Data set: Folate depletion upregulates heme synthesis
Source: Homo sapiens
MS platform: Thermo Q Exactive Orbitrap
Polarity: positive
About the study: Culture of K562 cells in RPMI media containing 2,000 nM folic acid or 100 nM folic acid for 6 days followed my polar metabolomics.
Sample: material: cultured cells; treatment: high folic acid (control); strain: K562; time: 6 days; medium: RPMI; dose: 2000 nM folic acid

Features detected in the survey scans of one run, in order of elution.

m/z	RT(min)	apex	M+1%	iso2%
287.124	8.27	1.5e5	-	-
284.088	8.27	1.4e5	-	-
177.088	8.27	1.4e5	-	-
330.081	8.27	1.3e5	-	-
346.077	8.27	1.3e5	-	-
343.077	8.27	1.3e5	-	-
621.052	8.27	1.3e5	-	-
732.554	8.27	1.3e5	-	-
395.094	8.27	1.2e5	-	-
382.038	8.27	1.1e5	-	-
374.108	8.27	1.1e5	-	-
190.987	8.27	1.1e5	-	-
358.125	8.27	1.0e5	-	-
319.009	8.30	1.2e6	-	-
254.070	8.30	1.0e6	-	-
205.068	8.30	7.7e5	-	-
234.077	8.30	7.6e5	-	-
143.045	8.30	6.8e5	-	-
302.053	8.30	6.7e5	-	-
319.023	8.30	5.9e5	-	-
337.020	8.30	5.0e5	-	-
305.098	8.30	4.8e5	-	-
243.061	8.30	4.6e5	-	-
297.040	8.30	3.7e5	-	-
333.093	8.30	3.6e5	-	-
207.098	8.30	2.6e5	-	-
272.088	8.30	2.5e5	-	-
330.130	8.30	2.4e5	-	-
273.072	8.30	2.3e5	-	-
137.045	8.30	2.2e5	-	-
455.049	8.30	2.2e5	-	-
285.072	8.30	2.0e5	-	-
157.061	8.30	2.0e5	-	-
125.035	8.30	2.0e5	-	-
405.114	8.30	1.9e5	-	-
390.067	8.30	1.8e5	-	-
263.088	8.30	1.8e5	-	-
250.092	8.30	1.8e5	-	-
342.085	8.30	1.7e5	-	-
272.039	8.30	1.7e5	-	-
